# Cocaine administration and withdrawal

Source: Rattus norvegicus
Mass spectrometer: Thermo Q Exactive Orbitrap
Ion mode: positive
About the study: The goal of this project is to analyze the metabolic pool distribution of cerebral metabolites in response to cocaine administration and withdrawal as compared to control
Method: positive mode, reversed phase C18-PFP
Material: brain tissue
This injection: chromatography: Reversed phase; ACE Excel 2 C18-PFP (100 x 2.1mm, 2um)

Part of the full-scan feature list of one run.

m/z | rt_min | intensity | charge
147.1 | 3.92 | 1.3e5 | -
533.3 | 3.94 | 1.6e5 | -
220.0 | 3.94 | 1.3e5 | -
366.3 | 3.97 | 1.3e6 | 1
95.6 | 3.97 | 1.4e5 | -
555.4 | 3.98 | 2.7e5 | -
768.2 | 3.99 | 1.4e5 | 1
577.4 | 4.02 | 1.9e5 | 1
934.4 | 4.04 | 1.3e5 | 1
599.5 | 4.05 | 1.8e5 | -
195.9 | 4.07 | 3.1e5 | -
991.6 | 4.07 | 1.3e5 | -
212.0 | 4.08 | 5.4e5 | -
139.2 | 4.08 | 3.1e5 | 1
195.2 | 4.08 | 2.2e5 | -
213.0 | 4.08 | 1.7e5 | 1
621.5 | 4.09 | 1.5e5 | 1
435.2 | 4.12 | 1.5e5 | -
426.3 | 4.12 | 1.6e5 | 1
96.0 | 4.14 | 5.8e5 | -
928.0 | 4.17 | 1.6e5 | 1
464.5 | 4.17 | 1.6e5 | -
939.5 | 4.17 | 1.4e5 | -
933.4 | 4.18 | 1.6e5 | -
479.2 | 4.20 | 1.8e5 | -
870.0 | 4.20 | 1.2e5 | 1
999.5 | 4.21 | 2.1e5 | -
493.9 | 4.22 | 2.1e5 | -
508.5 | 4.25 | 1.9e5 | 1
917.0 | 4.25 | 1.4e5 | 1
972.2 | 4.26 | 7.0e5 | -
977.7 | 4.27 | 8.2e5 | -
971.8 | 4.27 | 5.4e5 | -
979.1 | 4.27 | 2.7e5 | 1
198.1 | 4.27 | 2.2e5 | -
986.8 | 4.27 | 1.8e5 | 1
523.1 | 4.27 | 1.5e5 | 1
976.8 | 4.27 | 1.3e5 | -
984.1 | 4.27 | 1.3e5 | 1
989.6 | 4.27 | 1.2e5 | 1
972.6 | 4.28 | 5.5e5 | 1
967.1 | 4.28 | 3.5e5 | 1
538.0 | 4.29 | 2.0e5 | -
394.3 | 4.30 | 1.3e5 | 1
552.6 | 4.31 | 2.1e5 | -
567.2 | 4.33 | 1.6e5 | 1
582.0 | 4.35 | 2.3e5 | -
95.6 | 4.37 | 2.4e5 | -
920.2 | 4.37 | 1.7e5 | 1
596.6 | 4.37 | 1.6e5 | -
611.3 | 4.39 | 1.4e5 | -
971.2 | 4.41 | 2.0e5 | -
982.2 | 4.42 | 1.9e5 | 1
976.7 | 4.42 | 1.8e5 | 1
971.0 | 4.43 | 1.9e5 | 1
865.7 | 4.46 | 1.4e5 | -
804.0 | 4.46 | 1.9e5 | 1
798.4 | 4.46 | 1.6e5 | -
465.5 | 4.46 | 1.5e5 | -
809.0 | 4.46 | 1.4e5 | -
242.0 | 4.47 | 1.5e6 | 1
225.2 | 4.47 | 7.6e5 | -
256.7 | 4.47 | 2.7e5 | 1
797.9 | 4.47 | 2.1e5 | 1
255.9 | 4.47 | 1.9e5 | -
226.1 | 4.49 | 1.0e6 | -
199.1 | 4.49 | 3.9e5 | 1
227.1 | 4.49 | 3.8e5 | 1
209.2 | 4.49 | 3.1e5 | -
322.3 | 4.50 | 3.2e5 | 1
95.9 | 4.52 | 2.5e5 | -
408.3 | 4.56 | 1.2e6 | 1
95.4 | 4.58 | 1.4e5 | -
223.1 | 4.60 | 1.2e5 | -
256.0 | 4.69 | 5.5e5 | 1
239.2 | 4.69 | 2.0e5 | 1
158.2 | 4.71 | 5.3e5 | 1
396.0 | 4.73 | 2.5e5 | 1
198.8 | 4.76 | 2.0e5 | -
279.1 | 4.77 | 2.0e5 | 1
95.9 | 4.80 | 4.0e5 | -
990.6 | 4.81 | 1.4e5 | -
984.8 | 4.82 | 1.2e5 | -
225.3 | 4.85 | 4.3e5 | 1
374.9 | 4.90 | 2.2e5 | -
408.4 | 4.90 | 1.3e5 | -
262.8 | 4.90 | 1.3e5 | -
405.8 | 4.90 | 1.2e5 | -
95.5 | 4.94 | 1.6e5 | -
209.2 | 4.94 | 5.5e5 | 1
468.1 | 4.97 | 4.3e5 | 1
96.0 | 4.97 | 4.0e5 | -
196.8 | 5.00 | 1.4e5 | -
330.0 | 5.04 | 3.3e5 | 1
217.1 | 5.04 | 1.4e5 | -
335.2 | 5.04 | 1.3e5 | 1
306.2 | 5.05 | 5.9e6 | 1
289.1 | 5.05 | 1.0e6 | 1
311.3 | 5.05 | 5.8e5 | 1
288.4 | 5.06 | 2.9e5 | -
